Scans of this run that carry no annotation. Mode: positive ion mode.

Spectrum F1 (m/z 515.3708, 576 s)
133.0894 27
190.9034 29
256.2646 29
283.1867 34
290.8354 29
301.1505 24
315.1176 23
346.0364 29
406.7040 26
469.3704 24
471.3126 25
472.2504 28
497.4091 40
499.3214 27
512.4002 25
512.5041 100
513.1051 27
513.3804 72

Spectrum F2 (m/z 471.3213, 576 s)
127.1442 91
135.1160 82
150.1155 79
171.0149 82
205.1947 100
227.1728 70
283.1709 70
311.2886 70
401.2594 64
409.1675 70
409.2739 76
451.2214 58
468.3655 82
469.3967 48

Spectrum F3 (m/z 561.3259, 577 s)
98.9869 15
123.0891 10
124.0796 13
125.0928 10
126.0646 13
135.1163 12
229.9749 13
282.2783 45
310.3099 29
327.3397 16
336.2920 10
403.2212 9
479.3304 29
491.3324 11
515.3129 15
559.3853 99
559.5154 24
561.3246 100

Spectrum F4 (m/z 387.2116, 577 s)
95.0841 23
133.0890 17
151.0707 24
159.0041 20
205.1994 19
218.0780 15
242.1036 19
258.0958 20
259.9132 19
293.8062 23
295.1833 22
313.0916 27
323.0553 21
341.1839 18
341.2145 18
342.2007 15
384.8955 16
385.2592 100

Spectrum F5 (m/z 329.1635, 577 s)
194.8659 59
195.1192 49
207.1234 51
235.0770 100
235.1684 51
240.2743 59
282.1128 68
293.1490 54
309.2124 78
311.1965 57
327.2538 95

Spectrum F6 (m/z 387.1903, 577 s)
89.0583 13
123.0085 10
175.1139 7
279.2466 25
284.1628 16
324.3275 17
339.3483 12
341.1936 37
342.2230 10
347.8679 7
370.3394 7
372.2200 11
379.2955 8
385.2546 100
385.2859 73
385.3583 11

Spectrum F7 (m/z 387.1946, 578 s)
162.8990 5
216.9679 6
217.0448 5
228.2320 8
233.1907 7
251.2018 5
283.1562 5
287.1541 6
329.0992 5
371.2346 7
384.2857 4
385.2151 15
385.2583 30
385.2937 22
385.3361 6
387.1982 100

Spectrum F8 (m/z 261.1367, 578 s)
83.0474 47
137.1117 76
164.0614 55
175.0382 47
177.1614 56
180.0828 42
206.0871 40
208.0776 47
234.0751 35
235.0897 100
259.1366 53

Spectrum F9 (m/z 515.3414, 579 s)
87.0469 100
89.0575 62
115.1210 82
118.0854 80
187.0717 78
191.9008 58
256.2718 55
306.8364 67
331.1552 62
347.0162 65
349.2060 75
390.7628 80
457.3397 90
463.3055 65
469.3002 60
497.1679 82
512.3367 85
512.4998 70

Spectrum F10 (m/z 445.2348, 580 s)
83.0879 16
143.0059 10
148.0008 11
179.0985 14
199.0623 9
213.0175 11
217.0744 11
249.1916 12
277.0840 11
299.1624 26
310.1991 11
342.2401 9
346.0287 13
399.2523 72
400.2516 17
442.2801 9
443.1311 11
443.3347 100

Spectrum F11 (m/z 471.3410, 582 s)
89.0601 57
152.9989 49
162.9090 55
175.0925 40
200.1059 47
284.1833 43
311.1231 64
323.1246 51
327.2017 43
333.1813 64
403.0843 45
426.5050 36
429.2077 51
441.0836 38
454.3150 49
469.3181 100

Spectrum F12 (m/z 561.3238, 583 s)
124.0870 11
165.1136 6
181.9473 5
216.9108 4
255.2392 7
281.2955 5
282.2824 19
294.3121 5
310.3133 16
422.2354 6
423.8378 6
451.1624 7
515.3239 12
518.2836 5
546.5323 5
559.3809 100
559.5222 21
561.3218 76

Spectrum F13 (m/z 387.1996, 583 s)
186.9003 2
197.1038 4
257.9725 4
262.1212 5
279.2052 3
283.1514 3
294.3246 2
325.2191 3
337.1729 5
341.1971 8
351.3107 2
385.1807 2
385.2129 3
385.2555 11
385.2993 11
385.3489 4
387.1999 100

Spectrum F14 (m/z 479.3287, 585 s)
80.9481 7
98.9844 44
116.9955 5
155.0194 6
171.1270 7
198.9706 7
223.0653 6
250.2334 5
256.2652 13
267.1733 6
330.0394 5
421.2337 15
437.3752 6
449.3209 6
462.0259 5
476.1241 5
477.2825 7
479.3269 100

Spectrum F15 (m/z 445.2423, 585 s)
95.0481 4
101.0948 13
143.9990 5
208.9185 5
225.0862 4
258.1734 3
284.9364 4
361.0281 5
387.1920 4
399.2567 23
400.0414 4
400.2486 5
404.9781 4
443.2415 7
443.3008 26
443.3318 30
443.3952 4
445.2381 100

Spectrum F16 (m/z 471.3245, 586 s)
107.0810 67
133.0816 73
140.9746 87
186.9888 60
251.0914 77
302.9841 57
316.2950 100
408.2471 60
417.1530 60
466.9856 67
468.2959 90
469.4535 67

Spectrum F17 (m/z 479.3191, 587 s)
85.1024 8
98.9850 19
116.9931 4
124.9371 4
198.0240 4
267.1760 8
275.1806 4
279.1230 6
293.1644 4
307.8115 5
311.1391 9
401.2310 4
421.2376 19
425.2934 4
433.0923 4
435.3586 11
477.3137 7
479.3246 100

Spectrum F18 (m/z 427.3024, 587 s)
90.9761 4
190.8981 4
208.9120 4
209.9095 4
214.9835 6
235.2419 4
258.8991 5
261.1272 5
266.8298 3
302.1650 6
304.8550 3
362.9914 4
425.2195 4
425.3037 6
425.3403 4
427.3007 100

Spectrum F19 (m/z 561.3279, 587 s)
124.0900 13
190.1039 8
228.2006 6
255.2368 11
256.2365 8
264.2581 6
277.1016 6
282.2888 10
306.6693 5
311.2814 6
322.1527 6
457.2603 5
515.3258 7
521.9174 6
559.3770 85
559.4395 10
559.5200 16
561.3233 100

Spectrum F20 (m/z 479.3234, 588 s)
98.9859 19
125.0752 6
133.1010 5
142.9476 4
185.8866 4
267.1704 8
272.9741 4
282.2749 4
312.1363 4
321.1539 6
421.2313 12
436.3616 4
459.2890 4
463.3607 6
476.0975 6
477.2370 4
477.3071 6
479.3243 100

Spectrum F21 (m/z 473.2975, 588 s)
98.9844 19
116.9962 6
172.9722 5
209.1510 6
211.0915 5
243.9473 4
267.1752 4
277.2266 8
280.1573 5
363.1645 6
443.3001 7
470.3016 3
471.3341 100

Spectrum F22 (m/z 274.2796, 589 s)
90.9739 100
116.0763 78
158.9757 87
180.0134 62
217.0831 81
221.1175 53
231.0557 94
256.2644 75

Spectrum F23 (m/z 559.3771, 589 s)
87.0440 16
99.0790 6
117.0924 6
125.0923 6
140.0460 5
158.1336 8
204.1351 5
237.1754 7
411.2660 6
437.2021 5
470.3200 5
513.3435 5
538.5273 8
545.3566 6
556.4060 12
556.5192 9
557.3318 6
559.3799 100

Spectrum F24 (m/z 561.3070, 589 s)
87.0457 9
124.0871 17
255.2354 15
263.9366 8
282.2785 20
298.9677 6
310.3088 8
336.9856 6
421.2297 7
515.3356 12
516.3290 6
536.8766 5
558.3697 8
558.5178 6
558.7903 6
559.0127 6
559.3850 100
559.5248 27

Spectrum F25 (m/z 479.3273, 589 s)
98.9859 29
100.9885 6
124.9389 11
133.0878 7
138.9138 6
144.0966 4
203.0399 5
267.1716 7
283.2237 4
284.1780 5
286.1859 4
290.9672 4
297.2101 6
311.1220 5
321.1428 5
421.2267 10
477.4192 4
479.3241 100

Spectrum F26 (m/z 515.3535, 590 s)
101.0638 4
118.0849 5
121.0255 5
133.0829 4
226.9548 4
235.0280 4
285.0647 4
310.8205 7
370.1683 7
385.2349 4
387.1648 5
403.2422 4
469.3226 6
477.3982 4
512.5204 13
513.3961 8
513.4827 6
515.3560 100

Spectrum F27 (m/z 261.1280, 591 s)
143.0881 13
149.0547 6
179.0753 6
206.1190 6
219.0916 8
261.1309 100

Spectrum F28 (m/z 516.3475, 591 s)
87.0524 86
133.0795 67
336.1814 72
342.9858 58
351.2193 54
370.2263 49
373.2281 54
383.2198 77
403.8343 58
411.2733 51
436.9749 100
457.3587 65
462.2953 63
469.3103 51
479.3152 72
513.3229 56
514.3350 51
514.4231 65

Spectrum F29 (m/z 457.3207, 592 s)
90.9788 72
115.0742 97
117.0703 86
140.0700 89
155.0689 64
169.0615 67
175.1368 69
185.1340 100
217.1447 75
241.1018 72
242.8471 72
244.0880 61
319.9787 58
372.3590 64
414.9787 58
417.9578 72
439.3545 58
455.1828 78

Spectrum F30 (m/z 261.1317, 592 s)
90.9773 5
189.0865 5
201.4058 6
261.1312 100

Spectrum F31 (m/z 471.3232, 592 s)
135.0933 7
183.0589 9
186.9031 7
237.1048 7
267.0117 10
304.9605 7
316.1403 9
331.0449 7
353.2699 8
371.1404 9
383.6531 13
405.9323 7
413.2570 7
423.3458 12
453.3611 12
469.2690 8
469.3124 8
471.3285 100

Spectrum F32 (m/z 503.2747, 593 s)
101.0704 85
102.0738 34
123.0791 23
180.1284 20
222.9817 28
233.1787 29
286.1299 19
348.6877 22
372.2362 19
399.1910 19
400.2466 16
436.1948 18
437.2298 26
438.2050 23
447.2785 24
484.3541 25
501.3367 82
501.3820 100

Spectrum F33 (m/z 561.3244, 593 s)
124.0894 13
125.0876 6
190.7819 5
282.2794 12
307.0166 7
307.2647 7
310.3075 7
353.1634 6
385.2412 9
421.2228 6
474.2712 5
515.3264 17
536.3583 6
558.3588 7
559.3831 91
559.4785 8
559.5188 40
561.3306 100

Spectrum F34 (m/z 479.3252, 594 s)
98.9852 26
135.1069 3
140.0670 5
157.0197 4
173.0074 4
176.9944 3
226.9446 4
227.2011 4
267.1744 4
299.1528 3
311.1315 9
315.2220 4
322.1546 4
359.2239 4
421.2358 5
435.3707 3
436.3600 7
479.3257 100

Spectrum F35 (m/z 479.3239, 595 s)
80.0486 8
98.9835 27
103.0354 6
140.9034 4
142.9498 5
198.8582 5
237.1042 5
239.1282 4
267.1746 4
268.1721 6
311.1259 13
343.2182 5
359.2163 4
421.2278 11
427.4124 7
435.3417 4
461.1203 5
479.3253 100

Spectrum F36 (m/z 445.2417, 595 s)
101.0611 5
107.9697 6
111.0800 5
115.0782 7
145.1242 5
146.9842 6
165.0927 6
253.1673 8
281.2805 5
311.3727 6
387.0733 8
389.2893 5
399.2505 63
400.2522 20
401.2384 6
426.2832 10
443.3314 48
445.2384 100

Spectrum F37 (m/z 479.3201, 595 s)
85.1033 5
98.9874 14
116.9946 5
124.9377 8
145.9373 4
239.1385 5
267.1602 4
294.9873 4
299.0597 4
311.1408 5
333.2036 4
361.2671 5
419.2422 4
421.2493 9
432.3166 3
436.3636 7
438.9311 3
479.3241 100

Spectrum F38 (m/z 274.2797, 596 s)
88.0821 70
94.9427 65
107.9644 67
133.9754 59
157.1024 57
192.8980 63
219.0606 100
254.2417 63

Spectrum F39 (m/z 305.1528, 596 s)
104.0667 78
159.0912 97
200.1729 58
245.0941 78
303.1512 92
303.3147 100

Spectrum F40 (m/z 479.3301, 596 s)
80.9481 3
98.9857 18
121.1039 4
124.9351 5
173.1355 3
269.0418 4
282.2802 3
287.1971 3
311.1353 8
312.1389 4
410.2969 3
421.2443 8
423.2345 3
435.3620 3
459.2759 3
476.3313 6
477.2551 5
479.3231 100

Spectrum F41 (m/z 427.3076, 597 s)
82.9425 29
90.9768 100
132.9886 26
145.0403 26
165.0952 30
166.0943 35
215.0571 37
215.9525 42
258.8886 31
260.1421 31
295.2836 36
360.9561 21
386.9718 24
424.4559 33
425.3133 30
425.4573 21

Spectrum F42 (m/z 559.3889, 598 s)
124.0890 7
139.0789 4
177.1152 6
226.9535 5
251.9720 6
302.9252 4
395.1752 4
400.2166 4
457.2639 4
458.2831 4
511.3402 4
515.3110 8
540.4347 5
556.3729 6
556.4216 6
557.3552 5
557.3911 9
559.3816 100

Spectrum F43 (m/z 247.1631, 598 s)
80.9473 5
123.9992 4
124.0874 100
125.0904 12
148.0867 10
165.1073 5
189.1100 4
230.1380 4

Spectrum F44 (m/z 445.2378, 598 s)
101.0967 4
107.9669 8
115.0701 3
125.0000 4
166.1101 5
170.8024 3
199.0733 3
241.0783 5
299.1598 6
341.1870 5
399.2508 34
434.8507 6
435.5241 3
442.2465 4
442.3349 6
443.2780 4
443.3309 21
445.2397 100

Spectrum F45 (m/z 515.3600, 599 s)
82.9464 4
101.0718 4
113.0713 4
118.0844 5
185.1983 5
221.1367 3
256.2585 3
283.2656 3
291.2225 5
377.0117 5
424.9265 4
455.3288 3
458.3321 3
468.4460 3
495.4196 4
513.3270 3
513.3840 8
515.3544 100

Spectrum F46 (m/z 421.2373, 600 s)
118.9175 1
132.9891 1
141.0918 1
146.9827 8
148.9852 1
203.0437 3
221.0570 6
222.0542 1
265.0803 1
277.1126 1
301.8685 1
303.8417 1
311.0617 1
321.1441 12
322.1494 1
326.0967 1
336.9448 1
421.2326 100

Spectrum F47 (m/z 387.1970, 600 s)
184.8878 5
213.0587 4
230.1002 4
250.9570 4
262.9228 3
277.2174 4
279.1541 5
283.1622 5
295.1890 5
306.7430 5
341.1998 12
346.9994 3
385.2539 27
385.2950 9
387.1991 100

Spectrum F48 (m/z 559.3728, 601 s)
87.0431 100
90.9765 51
203.0530 32
203.0953 48
203.1233 35
247.1317 49
261.1909 39
353.2675 47
359.1123 43
362.9692 33
369.2207 35
487.0039 43
515.3213 44
524.3485 64
556.5060 37
557.3802 96
557.5760 37
557.6196 35

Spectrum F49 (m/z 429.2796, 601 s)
90.9770 12
91.9752 6
149.1356 5
162.9524 5
190.8944 5
302.2605 4
303.2268 3
309.2014 4
336.3228 4
362.1699 7
371.1688 6
377.2120 6
384.1115 4
414.2108 6
427.3016 100
429.2854 29

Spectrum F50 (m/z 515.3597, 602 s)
80.9503 5
103.0116 5
189.1107 5
304.2024 8
311.3086 5
312.2245 5
325.2595 4
344.9413 4
428.2674 5
450.9832 5
469.3113 8
480.9530 5
512.2906 4
512.5104 5
513.3289 4
513.3654 5
513.4938 5
515.3592 100

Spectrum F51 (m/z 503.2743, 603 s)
82.9452 22
95.0563 47
102.1293 32
107.9641 23
221.1889 24
252.1685 27
298.9726 23
300.8992 31
374.0945 28
393.8670 25
402.2531 25
439.9377 31
457.2837 94
458.2929 25
459.2838 25
501.3025 56
501.3487 84
501.3795 100

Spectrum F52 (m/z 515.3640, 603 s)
89.0602 6
116.9716 7
158.9629 5
198.0220 4
228.2331 5
254.1456 5
257.2735 4
289.1349 5
297.0565 6
358.2695 5
373.1852 6
470.3269 8
483.8747 7
512.4979 11
513.3696 4
513.4167 5
513.8101 7
515.3578 100

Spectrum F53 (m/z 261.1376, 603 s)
90.9748 71
189.0854 38
203.1712 33
205.0808 46
219.0920 44
221.1497 100
226.8427 63
237.0739 46

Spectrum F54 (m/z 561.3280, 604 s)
90.9752 5
122.0728 5
165.1021 4
166.0980 4
195.0161 5
226.1224 4
282.2820 14
283.2809 4
290.9856 4
367.2608 4
488.3527 6
515.3184 13
527.3391 4
558.7313 9
559.3783 100
559.5187 39
559.7885 5
561.3251 63

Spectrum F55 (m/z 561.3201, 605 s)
124.0885 8
149.1328 5
149.9411 7
183.0647 5
195.0348 5
282.2803 10
287.2183 6
449.2313 5
486.9483 5
515.3181 12
516.3199 6
530.7100 5
554.1891 5
557.5214 9
559.3809 100
559.5098 34
559.5529 5
561.3283 90

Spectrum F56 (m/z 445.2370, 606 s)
161.0797 3
199.0750 3
234.9791 3
238.1368 4
252.0060 3
274.9793 3
280.0776 3
341.1932 6
342.2066 3
387.1888 4
399.1793 3
399.2456 21
400.2596 6
442.3206 3
443.2016 6
443.3024 8
443.3392 20
445.2415 100

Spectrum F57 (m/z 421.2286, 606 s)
120.9697 1
141.0911 1
146.9811 4
164.9915 1
195.1188 1
203.0460 1
221.0535 2
321.1420 11
322.1508 2
419.2383 1
421.2332 100

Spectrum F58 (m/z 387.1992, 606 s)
141.0916 4
156.0947 4
157.0291 3
216.9165 4
283.1513 4
325.3340 2
331.1886 5
341.1982 10
371.2293 6
385.2149 4
385.2517 24
385.2933 16
387.2007 100

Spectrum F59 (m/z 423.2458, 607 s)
146.9824 12
221.0550 4
321.1447 16
322.1436 5
421.2326 100
423.2402 7

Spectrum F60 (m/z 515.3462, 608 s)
176.9909 7
248.9539 5
256.2639 11
283.2625 9
289.1318 6
303.8990 7
354.0829 5
379.8386 5
382.8022 5
411.2663 5
411.3250 4
468.1942 6
471.3305 7
512.5027 13
513.3705 9
513.4092 13
513.5113 10
515.3526 100

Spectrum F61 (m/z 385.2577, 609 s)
82.9453 16
83.0891 20
135.1202 10
174.0497 11
198.1863 16
225.1107 14
312.3218 12
338.3502 9
339.2050 10
339.3387 9
341.1591 10
341.1980 40
368.3908 12
383.1780 9
383.2775 100
383.4406 12

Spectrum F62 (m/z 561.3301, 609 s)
191.7835 5
216.9351 5
226.9516 4
266.0862 4
270.9566 4
282.2753 10
283.1911 6
353.9491 6
413.0079 4
458.2855 8
515.3195 9
516.3138 5
516.3771 5
536.8392 5
559.3250 11
559.3834 100
559.5160 42
561.3306 85

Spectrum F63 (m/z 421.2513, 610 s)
85.0655 6
141.0869 7
146.9797 52
177.0356 5
195.1247 6
203.0438 28
221.0557 36
224.1172 5
247.0729 7
260.2245 5
321.1453 100
322.1490 14
334.0150 6
353.2688 5
363.1826 5
412.3579 6
414.3389 5
419.2902 10

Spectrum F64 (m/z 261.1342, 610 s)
90.9759 9
116.0515 5
176.0148 5
203.1432 6
205.0796 5
206.1524 11
235.0829 5
261.1324 100

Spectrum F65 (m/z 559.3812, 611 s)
87.0450 11
138.9817 5
167.8628 4
222.0554 4
261.1679 7
272.9881 4
421.2598 6
434.2493 5
457.2729 10
489.1219 4
515.3221 11
516.2701 4
516.3216 6
537.8766 4
556.3749 5
556.4448 7
557.3610 11
559.3833 100

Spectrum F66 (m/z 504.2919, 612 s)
90.9755 29
98.9822 35
163.0063 30
227.0798 43
270.8830 29
387.2827 57
398.3674 30
404.3764 43
415.2213 38
434.9578 28
435.1357 43
437.1953 57
446.0171 39
446.2293 30
457.2792 48
458.2724 57
485.7961 43
501.3643 100

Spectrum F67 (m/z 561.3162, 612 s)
87.1017 6
90.9746 5
124.0877 7
159.9675 8
197.1750 5
214.9961 5
273.1251 6
282.2775 7
310.3146 9
390.9536 4
421.2380 6
457.3075 5
515.3238 7
516.2770 5
519.2653 6
559.3763 100
559.5157 34
559.5701 5

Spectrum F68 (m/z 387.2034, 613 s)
80.9488 23
124.0902 17
127.0768 13
168.0744 15
185.8852 17
216.9209 29
239.1824 15
251.2023 13
283.1466 24
291.1298 17
319.2312 15
321.1649 21
341.1918 81
343.1946 16
380.0919 17
384.2870 15
385.2492 100
385.2990 64

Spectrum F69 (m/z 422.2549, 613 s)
120.9645 5
141.0849 9
146.9832 77
164.9942 5
195.1258 6
203.0455 16
221.0186 6
221.0556 50
222.0614 11
222.0953 6
224.1244 7
228.2607 9
239.0738 6
253.2772 4
321.1441 100
322.1494 12
378.3304 6
399.4166 7

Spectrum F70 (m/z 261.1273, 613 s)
90.9786 4
104.9887 4
130.0264 6
134.1335 4
204.9791 5
205.0459 5
221.1291 7
236.8885 5
259.2771 10
261.1290 100

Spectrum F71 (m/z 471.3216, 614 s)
80.9524 82
82.9459 63
111.0805 50
134.0148 63
219.1194 71
300.1597 68
305.1320 89
349.2671 71
363.0164 71
398.1529 53
402.9616 55
404.9588 53
452.2104 95
453.3561 68
468.3615 82
468.9911 100
469.2826 66
469.3325 87

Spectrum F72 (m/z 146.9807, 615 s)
86.0601 6
123.9633 100
133.9630 11
146.9807 37

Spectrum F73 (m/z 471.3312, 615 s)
164.9775 7
217.0826 4
224.0413 3
227.1302 4
265.0286 3
266.9814 3
310.2786 3
311.0057 3
319.2210 3
341.6880 2
383.2650 3
401.1575 5
407.1298 4
423.3336 3
426.3334 3
468.3709 4
468.4298 2
471.3283 100

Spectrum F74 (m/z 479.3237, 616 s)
124.9401 11
133.9859 4
142.9005 4
218.9213 4
226.9535 4
242.8493 2
268.1497 3
311.1416 11
312.1396 4
321.1525 3
330.1407 3
345.9101 2
423.0275 2
423.9020 3
437.3577 2
476.3004 4
477.2518 4
479.3252 100

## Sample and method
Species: Homo sapiens
Acquired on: maXis impact HD
This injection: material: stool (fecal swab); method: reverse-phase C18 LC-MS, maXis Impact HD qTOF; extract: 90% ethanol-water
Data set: American Gut Phase 1 - Metabolomics
